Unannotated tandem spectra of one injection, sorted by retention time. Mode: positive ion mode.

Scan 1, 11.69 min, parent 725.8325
[380.2494,4]
[389.2523,5]
[409.2695,6]
[438.2900,7]
[447.2945,6]
[467.3105,8]
[496.3327,7]
[505.3354,5]
[525.3506,5]
[554.3743,4]
[563.3765,5]
[621.4182,4]
[679.4606,7]
[725.8332,100]

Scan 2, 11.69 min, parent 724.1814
[117.0966,57]
[380.2491,57]
[389.2530,65]
[409.2697,69]
[438.2902,93]
[447.2943,86]
[467.3118,100]
[496.3310,79]
[505.3355,74]
[525.3526,57]
[554.3742,45]
[563.3761,65]
[621.4193,76]
[679.4605,79]

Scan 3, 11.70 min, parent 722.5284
[117.0962,57]
[380.2495,69]
[389.2532,63]
[409.2687,84]
[438.2892,95]
[447.2942,80]
[467.3114,100]
[496.3317,85]
[505.3357,67]
[525.3555,68]
[554.3729,56]
[563.3767,66]
[621.4179,69]
[679.4601,80]

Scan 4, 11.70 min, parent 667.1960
[117.0961,4]
[226.9559,4]
[389.2523,5]
[409.2708,5]
[431.2832,4]
[438.2918,4]
[447.2959,4]
[467.3122,5]
[496.3320,6]
[518.3443,4]
[525.3547,5]
[563.3688,3]
[583.3896,4]
[667.1976,100]

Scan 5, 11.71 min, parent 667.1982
[117.0958,4]
[226.9565,5]
[409.2648,4]
[438.2909,4]
[460.3063,4]
[467.3138,7]
[496.3298,5]
[505.3331,4]
[525.3547,5]
[526.3474,4]
[554.3737,5]
[583.3949,5]
[621.4144,4]
[667.1984,100]

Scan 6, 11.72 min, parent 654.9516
[133.0914,84]
[177.1155,62]
[389.2502,67]
[403.2496,61]
[424.2721,63]
[431.2820,70]
[438.2904,65]
[467.3093,74]
[482.3129,60]
[490.3183,67]
[511.3383,61]
[621.4123,68]
[652.4353,100]
[652.6868,75]

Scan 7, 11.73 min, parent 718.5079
[117.0965,80]
[175.1377,74]
[380.2488,55]
[389.2539,67]
[409.2703,83]
[438.2905,100]
[447.2958,94]
[467.3124,94]
[496.3323,72]
[505.3357,75]
[525.3548,57]
[563.3773,74]
[621.4215,65]
[679.4622,73]

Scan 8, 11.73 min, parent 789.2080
[117.0963,5]
[409.2728,3]
[438.2898,3]
[447.2927,4]
[467.3131,3]
[475.3071,4]
[496.3331,3]
[504.3295,3]
[562.3691,3]
[679.4576,3]
[725.8349,4]
[740.1716,4]
[740.5134,5]
[789.2078,100]

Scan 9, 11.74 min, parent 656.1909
[380.2509,3]
[388.2471,4]
[424.2705,3]
[438.2906,3]
[447.2946,3]
[453.2935,5]
[482.3165,3]
[496.3330,3]
[511.3388,5]
[525.3518,4]
[540.3557,3]
[554.3727,5]
[584.3865,3]
[656.1902,100]

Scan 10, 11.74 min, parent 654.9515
[389.2502,46]
[409.2675,46]
[438.2935,53]
[447.2927,51]
[460.3022,49]
[467.3130,63]
[489.3221,67]
[496.3321,58]
[505.3346,51]
[554.3754,100]
[554.8768,44]
[576.3789,49]
[652.4391,53]
[652.6867,48]

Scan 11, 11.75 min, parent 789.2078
[99.0861,3]
[117.0967,4]
[417.2674,4]
[438.2897,4]
[496.3299,4]
[504.3298,4]
[505.3359,3]
[533.3510,3]
[621.4225,3]
[737.5020,3]
[740.1739,3]
[740.5061,3]
[740.8460,4]
[789.2067,100]

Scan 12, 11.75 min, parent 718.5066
[117.0962,79]
[175.1378,74]
[380.2487,58]
[389.2531,71]
[409.2715,89]
[438.2907,100]
[447.2948,100]
[467.3100,96]
[496.3310,84]
[505.3360,88]
[525.3520,71]
[563.3785,63]
[621.4205,82]
[679.4606,80]

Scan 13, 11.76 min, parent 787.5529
[117.0979,92]
[157.1279,77]
[388.2454,78]
[417.2688,83]
[438.2917,86]
[447.2944,84]
[467.3122,74]
[475.3068,91]
[504.3284,85]
[525.3536,80]
[562.3710,80]
[725.4970,85]
[737.5050,82]
[740.5136,100]

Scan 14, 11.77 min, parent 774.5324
[117.0966,5]
[409.2674,4]
[419.2617,4]
[438.2939,5]
[447.2966,5]
[453.2952,5]
[467.3140,5]
[482.3195,4]
[496.3358,4]
[511.3378,5]
[725.5007,12]
[725.8358,16]
[726.1690,10]
[774.5330,100]

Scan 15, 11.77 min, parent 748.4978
[725.5004,94]
[725.8338,100]
[726.1691,72]
[726.5040,39]
[726.8412,15]
[744.8464,9]
[745.1799,9]
[745.5121,5]
[745.8493,5]

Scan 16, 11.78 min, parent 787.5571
[175.1374,100]
[409.2713,64]
[417.2668,67]
[438.2907,93]
[446.2901,72]
[447.2956,81]
[467.3104,88]
[475.3149,70]
[533.3483,68]
[562.3722,66]
[621.4167,65]
[679.4611,64]
[737.5076,72]
[740.5069,70]

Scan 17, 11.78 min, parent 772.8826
[117.0966,33]
[175.1366,30]
[380.2500,28]
[424.2762,33]
[447.2920,31]
[453.2958,30]
[467.3110,26]
[511.3373,30]
[679.4630,26]
[725.4984,79]
[725.8340,100]
[726.1662,53]
[726.5064,33]
[767.5120,26]

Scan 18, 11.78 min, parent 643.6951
[117.0958,38]
[424.2714,43]
[438.2898,58]
[453.2933,41]
[460.3049,53]
[467.3085,46]
[489.3228,38]
[525.3530,42]
[554.3803,40]
[576.3896,41]
[640.4070,82]
[640.9138,100]
[641.4291,69]
[641.9302,54]

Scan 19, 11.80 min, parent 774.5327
[117.0963,4]
[175.1376,3]
[409.2743,3]
[424.2762,4]
[453.2984,4]
[467.3110,4]
[482.3191,3]
[496.3354,4]
[505.3359,3]
[725.5010,10]
[725.8347,9]
[726.1688,7]
[726.5057,3]
[774.5338,100]

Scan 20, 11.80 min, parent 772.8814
[117.0968,31]
[395.2563,32]
[424.2755,43]
[438.2882,37]
[467.3112,31]
[482.3188,51]
[505.3374,35]
[511.3354,35]
[569.3792,32]
[679.4604,32]
[725.5002,85]
[725.8339,100]
[726.1720,80]
[737.5024,36]

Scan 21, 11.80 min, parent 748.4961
[725.4999,79]
[725.8337,100]
[726.1697,66]
[726.5045,32]
[726.8384,11]
[727.1698,5]
[744.8420,13]
[745.1804,16]
[745.5144,12]
[745.8499,6]

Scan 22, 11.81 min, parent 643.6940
[117.0961,42]
[175.1396,36]
[389.2562,33]
[453.2996,43]
[460.3047,35]
[467.3138,38]
[489.3224,52]
[496.3295,40]
[525.3529,35]
[583.3843,32]
[640.4120,40]
[640.9121,100]
[641.4230,47]
[641.9401,31]

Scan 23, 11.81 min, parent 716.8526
[117.0964,39]
[380.2513,31]
[389.2527,35]
[409.2710,47]
[438.2903,54]
[447.2942,40]
[467.3130,39]
[496.3338,43]
[505.3377,36]
[525.3537,36]
[714.4764,75]
[714.7291,100]
[714.9796,91]
[715.2300,57]

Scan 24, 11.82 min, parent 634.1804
[90.9822,4]
[158.9687,15]
[226.9561,22]
[395.2508,3]
[402.2554,3]
[409.2647,3]
[417.2695,3]
[496.3352,4]
[533.3447,3]
[591.3998,3]
[630.6799,3]
[631.4087,6]
[632.4088,4]
[634.1781,100]

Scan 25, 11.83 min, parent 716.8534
[117.0967,36]
[380.2477,29]
[409.2705,30]
[438.2919,41]
[447.2942,34]
[467.3103,41]
[496.3339,28]
[505.3386,31]
[563.3794,25]
[621.4197,30]
[714.4802,63]
[714.7296,100]
[714.9801,74]
[715.2271,38]

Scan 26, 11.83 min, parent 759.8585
[117.0969,5]
[402.2609,5]
[433.2791,5]
[447.2963,5]
[460.3029,7]
[467.3118,5]
[489.3239,6]
[518.3454,6]
[563.3767,4]
[737.5015,6]
[740.1763,10]
[740.5098,17]
[740.8424,10]
[759.8580,100]

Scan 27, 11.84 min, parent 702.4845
[117.0955,31]
[175.1371,31]
[226.9578,100]
[409.2675,35]
[496.3309,34]
[525.3502,38]
[554.3781,39]
[679.4595,31]
[698.9581,60]
[699.4654,35]
[699.9658,34]
[700.2211,33]
[700.7138,34]
[702.4844,42]

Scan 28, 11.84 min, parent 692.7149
[117.0971,6]
[133.0919,8]
[175.1391,7]
[226.9562,6]
[439.2846,5]
[504.3292,5]
[526.3416,5]
[555.3688,8]
[613.4079,6]
[656.4445,6]
[689.2142,9]
[689.4565,18]
[689.7146,6]
[692.7152,100]

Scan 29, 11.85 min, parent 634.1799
[90.9844,2]
[158.9686,9]
[226.9555,13]
[380.2480,3]
[424.2758,4]
[446.2857,2]
[460.3062,2]
[467.3053,3]
[496.3313,2]
[555.3718,3]
[577.8741,2]
[631.3987,6]
[632.4048,4]
[634.1792,100]

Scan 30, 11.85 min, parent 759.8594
[117.0969,5]
[157.1266,4]
[402.2603,5]
[409.2713,5]
[431.2829,4]
[438.2901,4]
[460.3048,6]
[467.3132,4]
[489.3235,6]
[496.3315,4]
[740.1827,4]
[740.5132,8]
[740.8412,5]
[759.8586,100]

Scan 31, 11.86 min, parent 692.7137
[87.0509,5]
[117.0969,6]
[381.2401,5]
[396.2478,5]
[461.2932,6]
[468.3039,6]
[496.3355,5]
[497.3247,4]
[540.3568,4]
[606.3991,4]
[689.2086,8]
[689.4532,8]
[689.7178,5]
[692.7164,100]

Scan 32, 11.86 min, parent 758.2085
[380.2497,69]
[389.2530,64]
[431.2826,81]
[438.2966,79]
[460.3045,87]
[467.3131,78]
[489.3235,100]
[496.3322,76]
[547.3680,65]
[737.5018,66]
[740.1731,81]
[740.5148,76]
[754.8545,73]
[755.1846,93]

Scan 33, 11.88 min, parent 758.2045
[117.0962,95]
[409.2718,84]
[431.2829,74]
[438.2937,94]
[447.2941,80]
[460.3038,78]
[467.3111,100]
[489.3216,87]
[491.3214,62]
[518.3477,76]
[525.3534,63]
[665.4459,63]
[679.4628,63]
[737.5049,62]

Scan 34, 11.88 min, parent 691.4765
[157.1289,37]
[226.9565,45]
[233.1765,39]
[424.2766,39]
[468.2998,40]
[489.3201,41]
[511.3347,52]
[519.3343,47]
[533.3557,45]
[688.9614,49]
[689.2170,43]
[689.4563,100]
[689.7128,45]
[691.4698,81]

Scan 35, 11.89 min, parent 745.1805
[409.2697,6]
[438.2909,7]
[447.2952,7]
[467.3116,7]
[496.3328,9]
[525.3541,6]
[679.4601,7]
[725.5008,49]
[725.8357,56]
[726.1704,33]
[726.5037,15]
[726.8385,6]
[737.5063,6]
[745.1815,100]

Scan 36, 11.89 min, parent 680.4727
[117.0972,19]
[435.2598,17]
[446.2888,17]
[533.3519,16]
[598.3988,18]
[676.9683,28]
[677.2178,26]
[677.4120,91]
[677.7111,23]
[677.9576,60]
[678.2071,74]
[678.4554,100]
[678.7057,50]
[678.9614,50]

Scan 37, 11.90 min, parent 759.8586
[117.0969,3]
[402.2634,4]
[409.2738,4]
[431.2831,5]
[438.2917,4]
[460.3036,4]
[467.3149,4]
[489.3247,5]
[496.3343,4]
[518.3472,3]
[547.3665,3]
[621.4219,3]
[737.5035,3]
[759.8588,100]

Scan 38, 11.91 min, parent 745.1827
[409.2722,8]
[438.2928,8]
[447.2976,7]
[467.3131,7]
[496.3369,6]
[525.3555,6]
[554.3763,5]
[679.4603,5]
[725.5016,25]
[725.8347,30]
[726.1694,19]
[726.5036,7]
[737.5048,7]
[745.1832,100]

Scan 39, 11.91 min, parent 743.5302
[438.2899,18]
[447.2956,23]
[467.3115,23]
[496.3330,19]
[525.3547,18]
[679.4611,19]
[725.5025,64]
[725.8352,49]
[726.1707,38]
[737.5075,17]
[740.1778,64]
[740.5119,100]
[740.8459,55]
[741.1805,28]

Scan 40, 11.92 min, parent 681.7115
[117.0970,4]
[425.2699,4]
[453.2935,4]
[490.3156,4]
[497.3223,5]
[504.3293,6]
[533.3516,4]
[555.3628,3]
[562.3717,4]
[678.2125,11]
[678.4511,10]
[678.7144,5]
[678.9587,4]
[681.7090,100]

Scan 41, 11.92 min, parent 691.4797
[158.9709,55]
[216.9258,50]
[226.9568,65]
[409.2729,51]
[496.3424,61]
[519.3454,48]
[547.3657,54]
[554.3777,59]
[583.4012,49]
[621.4134,50]
[667.4316,45]
[670.9466,66]
[689.2146,56]
[689.4583,100]

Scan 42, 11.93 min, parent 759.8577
[117.0970,4]
[402.2626,3]
[409.2677,3]
[431.2822,4]
[438.2895,4]
[447.2928,3]
[460.3053,5]
[467.3121,4]
[489.3231,4]
[496.3336,4]
[518.3458,4]
[547.3675,3]
[737.5021,3]
[759.8572,100]

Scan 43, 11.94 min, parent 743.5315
[117.0961,32]
[409.2712,41]
[438.2929,38]
[447.2949,46]
[467.3137,40]
[496.3353,39]
[621.4194,34]
[679.4610,33]
[725.4999,56]
[725.8358,58]
[737.5015,40]
[740.1752,52]
[740.5088,100]
[740.8442,50]

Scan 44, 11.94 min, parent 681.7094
[133.0899,4]
[389.2516,4]
[424.2734,4]
[431.2802,4]
[432.2771,4]
[446.2899,3]
[504.3275,3]
[511.8394,3]
[533.3522,4]
[584.8866,4]
[678.2004,4]
[678.4110,4]
[679.4571,4]
[681.7089,100]

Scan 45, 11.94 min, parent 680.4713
[175.1390,29]
[417.2725,33]
[432.2715,31]
[446.2876,45]
[454.2910,28]
[475.3063,31]
[526.3491,49]
[677.2195,28]
[677.4124,100]
[677.9527,64]
[678.2109,50]
[678.4448,78]
[678.7024,38]
[680.4614,36]

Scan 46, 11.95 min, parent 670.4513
[158.9704,6]
[446.2923,5]
[453.3008,6]
[540.3585,5]
[555.3644,5]
[562.3752,5]
[666.4591,5]
[666.7067,8]
[666.9539,17]
[667.2007,22]
[667.4483,29]
[667.6978,12]
[667.9551,5]
[670.4516,100]

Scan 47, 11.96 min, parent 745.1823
[380.2495,5]
[389.2524,5]
[409.2700,7]
[438.2915,10]
[447.2949,7]
[467.3144,7]
[496.3322,7]
[525.3541,7]
[621.4203,5]
[679.4619,6]
[725.5007,6]
[725.8352,7]
[737.5039,6]
[745.1823,100]

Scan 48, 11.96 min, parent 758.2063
[117.0965,84]
[373.2422,54]
[431.2834,63]
[433.2798,66]
[438.2895,69]
[447.2942,57]
[460.3049,88]
[467.3125,77]
[489.3260,100]
[496.3330,56]
[505.3359,56]
[518.3465,72]
[723.4857,61]
[737.5087,64]

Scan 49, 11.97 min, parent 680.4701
[117.0972,52]
[133.0903,32]
[483.3106,29]
[504.3289,38]
[505.3245,28]
[570.3741,26]
[577.3733,25]
[598.8969,27]
[677.4131,100]
[677.7076,28]
[677.9709,25]
[678.2034,48]
[678.4180,42]
[678.4568,46]

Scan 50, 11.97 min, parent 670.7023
[226.9536,5]
[410.2606,5]
[417.2704,4]
[439.2808,5]
[446.2918,5]
[497.3220,5]
[504.3320,5]
[562.3746,5]
[577.3799,4]
[609.3802,4]
[667.1989,11]
[667.4494,11]
[667.7041,6]
[670.7030,100]

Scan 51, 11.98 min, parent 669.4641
[226.9566,25]
[403.2526,13]
[482.3157,12]
[526.3494,13]
[548.3589,12]
[569.3811,12]
[665.9603,53]
[666.2073,100]
[666.4602,99]
[666.7087,47]
[666.9543,45]
[667.2036,50]
[667.4465,43]
[667.7015,22]

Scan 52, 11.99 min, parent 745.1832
[380.2496,5]
[389.2544,5]
[409.2715,8]
[438.2920,8]
[447.2958,7]
[467.3129,9]
[496.3327,7]
[505.3369,5]
[525.3535,7]
[554.3754,5]
[621.4216,5]
[679.4622,6]
[737.5038,6]
[745.1826,100]

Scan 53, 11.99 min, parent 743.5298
[389.2533,74]
[409.2703,88]
[438.2930,85]
[447.2958,98]
[467.3123,95]
[496.3332,88]
[496.8340,70]
[505.3366,69]
[525.3546,84]
[563.3789,73]
[621.4207,73]
[679.4621,100]
[737.5042,92]
[740.5018,71]

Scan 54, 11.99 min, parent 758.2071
[117.0969,73]
[175.1376,71]
[402.2645,74]
[431.2820,88]
[438.2905,100]
[460.3032,77]
[467.3124,87]
[489.3242,76]
[496.3323,69]
[547.3690,68]
[563.3788,70]
[679.4600,69]
[723.4868,76]
[737.5042,70]

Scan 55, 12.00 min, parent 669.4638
[226.9548,40]
[446.2931,15]
[447.2906,15]
[482.3255,16]
[504.3307,20]
[525.3498,15]
[533.3522,16]
[665.9628,69]
[666.2078,93]
[666.4579,100]
[666.7106,78]
[666.9592,49]
[667.2019,43]
[667.4478,48]

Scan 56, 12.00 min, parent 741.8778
[380.2498,54]
[389.2544,50]
[409.2701,78]
[438.2919,100]
[447.2950,67]
[467.3115,86]
[467.8145,51]
[496.3329,78]
[505.3371,58]
[525.3541,69]
[554.3748,49]
[621.4186,53]
[679.4600,59]
[737.5063,79]

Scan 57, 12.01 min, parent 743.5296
[117.0966,57]
[389.2540,53]
[409.2701,65]
[438.2913,87]
[447.2957,80]
[467.3122,100]
[496.3323,87]
[505.3357,66]
[525.3539,67]
[554.3760,54]
[563.3770,54]
[621.4183,58]
[679.4597,62]
[737.5024,78]

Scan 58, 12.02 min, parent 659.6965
[226.9570,4]
[388.2480,4]
[409.2712,7]
[417.2675,5]
[424.2712,4]
[439.2817,5]
[475.3147,4]
[511.3390,5]
[591.3845,5]
[651.4330,4]
[656.1924,14]
[656.4421,11]
[656.6918,10]
[659.6964,100]

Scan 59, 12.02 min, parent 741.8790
[380.2505,48]
[389.2525,50]
[409.2700,76]
[438.2924,82]
[447.2949,62]
[467.3114,100]
[496.3316,76]
[505.3381,43]
[525.3528,63]
[554.3742,52]
[563.3766,43]
[621.4212,48]
[679.4629,56]
[737.5035,60]

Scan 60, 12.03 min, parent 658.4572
[226.9563,15]
[424.2681,21]
[447.2985,21]
[468.3062,16]
[482.3183,14]
[497.3236,15]
[504.3343,15]
[533.3498,15]
[554.3758,21]
[562.8748,16]
[655.9472,47]
[656.1943,100]
[656.4409,60]
[656.6968,29]

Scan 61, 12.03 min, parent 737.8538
[117.0967,86]
[175.1375,63]
[380.2486,62]
[409.2716,80]
[438.2899,100]
[447.2952,89]
[467.3117,77]
[496.3340,80]
[505.3364,76]
[525.3530,57]
[554.3741,56]
[563.3790,60]
[621.4194,70]
[679.4609,72]

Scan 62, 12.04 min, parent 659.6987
[117.0965,5]
[417.2723,4]
[424.2724,5]
[453.2968,5]
[475.3101,5]
[496.3363,5]
[511.3398,6]
[525.3566,5]
[526.8427,4]
[569.3801,4]
[656.1894,8]
[656.4462,14]
[656.6951,5]
[659.6978,100]

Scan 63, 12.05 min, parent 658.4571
[117.0966,34]
[226.9566,27]
[388.2471,31]
[409.2732,31]
[497.3251,28]
[533.3532,30]
[540.3544,33]
[562.3709,33]
[584.3849,28]
[598.3962,34]
[655.9377,66]
[656.1933,82]
[656.4463,100]
[656.6954,36]

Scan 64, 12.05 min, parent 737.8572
[117.0967,77]
[175.1378,59]
[380.2512,58]
[389.2539,61]
[409.2715,87]
[438.2911,79]
[447.2974,100]
[467.3129,86]
[496.3340,72]
[505.3386,80]
[525.3547,53]
[563.3780,60]
[621.4188,79]
[679.4626,75]

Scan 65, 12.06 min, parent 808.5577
[99.0860,4]
[117.0968,5]
[175.1373,4]
[388.2467,3]
[417.2675,3]
[446.2923,3]
[475.3144,4]
[496.3358,4]
[504.3326,4]
[533.3509,4]
[759.5241,6]
[759.8623,4]
[760.1927,5]
[808.5569,100]

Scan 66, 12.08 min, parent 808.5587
[117.0972,4]
[157.1280,4]
[175.1392,5]
[409.2739,4]
[417.2709,5]
[438.2934,5]
[446.2915,5]
[504.3311,5]
[533.3531,4]
[737.5060,4]
[759.5223,6]
[759.8550,7]
[760.1945,5]
[808.5585,100]

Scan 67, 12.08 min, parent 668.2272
[226.9574,29]
[380.2506,19]
[389.2474,17]
[409.2735,15]
[467.3133,18]
[475.3110,15]
[496.3339,21]
[525.3517,18]
[525.8558,18]
[563.3734,16]
[665.9598,81]
[666.2123,100]
[666.4588,91]
[666.7131,62]

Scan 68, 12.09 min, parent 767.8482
[744.8492,82]
[745.1838,100]
[745.5175,75]
[745.8525,38]
[746.1844,17]
[746.5246,4]
[764.1860,10]
[764.5185,9]
[764.8539,7]
[765.5181,6]

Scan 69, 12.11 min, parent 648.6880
[117.0979,5]
[226.9563,5]
[380.2501,5]
[395.2516,5]
[460.3073,5]
[467.3152,6]
[482.3207,5]
[489.3230,5]
[645.1854,18]
[645.4414,17]
[645.6829,12]
[645.9394,5]
[646.4321,6]
[648.6920,100]

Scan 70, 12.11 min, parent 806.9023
[117.0970,78]
[175.1385,74]
[186.1311,48]
[389.2537,49]
[409.2694,52]
[438.2907,51]
[447.2983,53]
[467.3097,63]
[475.3110,78]
[504.3306,100]
[562.3725,49]
[563.3786,49]
[737.5066,56]
[795.5477,59]

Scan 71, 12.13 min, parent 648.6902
[226.9526,5]
[446.2896,6]
[453.2961,5]
[460.3062,5]
[496.3391,5]
[525.3588,6]
[540.3604,5]
[554.3849,5]
[645.1870,13]
[645.4310,9]
[645.6857,7]
[646.4286,4]
[646.9260,5]
[648.6897,100]

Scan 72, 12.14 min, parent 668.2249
[175.1392,24]
[438.2903,32]
[467.3127,31]
[467.8167,25]
[489.3257,32]
[496.3348,36]
[505.3310,23]
[525.3572,26]
[554.3740,22]
[648.6935,25]
[665.9593,59]
[666.2082,100]
[666.4587,80]
[666.7081,42]

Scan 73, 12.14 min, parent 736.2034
[117.0963,100]
[175.1382,84]
[380.2492,57]
[389.2538,81]
[409.2702,99]
[438.2917,95]
[447.2954,85]
[467.3137,85]
[496.3339,73]
[505.3366,67]
[525.3549,50]
[563.3806,51]
[621.4176,56]
[679.4618,62]

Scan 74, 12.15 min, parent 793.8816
[117.0973,5]
[409.2698,5]
[424.2735,5]
[438.2911,5]
[453.2958,7]
[467.3127,6]
[482.3154,6]
[496.3334,5]
[511.3404,6]
[679.4597,5]
[744.8495,11]
[745.1827,11]
[745.5190,8]
[793.8793,100]

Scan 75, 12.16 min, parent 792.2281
[117.0954,67]
[157.1269,45]
[175.1375,75]
[409.2705,50]
[424.2763,56]
[447.2939,61]
[467.3143,49]
[496.3317,50]
[511.3376,46]
[525.3517,45]
[540.3629,63]
[744.8478,63]
[745.1802,100]
[745.5152,52]

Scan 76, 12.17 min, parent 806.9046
[99.0860,64]
[117.0959,100]
[157.1266,60]
[175.1374,87]
[438.2888,60]
[446.2867,69]
[447.2948,88]
[496.3325,62]
[504.3294,75]
[505.3374,70]
[562.3729,68]
[563.3777,67]
[737.5046,59]
[753.4987,67]

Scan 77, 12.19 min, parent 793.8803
[117.0971,5]
[175.1379,5]
[424.2762,5]
[438.2903,5]
[467.3112,5]
[482.3183,5]
[496.3341,4]
[511.3392,6]
[540.3596,6]
[744.8441,6]
[745.1792,8]
[745.5137,6]
[745.8538,4]
[793.8798,100]

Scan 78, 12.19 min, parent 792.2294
[117.0967,84]
[175.1375,68]
[409.2722,48]
[424.2733,54]
[438.2908,50]
[453.2962,56]
[482.3129,49]
[511.3399,66]
[525.3550,51]
[540.3597,48]
[744.8428,83]
[745.1789,100]
[745.5139,85]
[745.8490,50]

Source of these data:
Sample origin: Mus musculus
Acquired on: impact
Treatment: Trypanosoma cruzi infection (CL+Luc)
Time: day 28 post-infection
Extract: 50% methanol
Latitude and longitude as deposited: 32.84 N, 117.26 W
Material: feces
Health: Chagas disease (infected)
Infection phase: post
Method: LC-MS C18 positive ESI, maXis Impact
Tags: Chagas, fecal, Trypanosoma cruzi
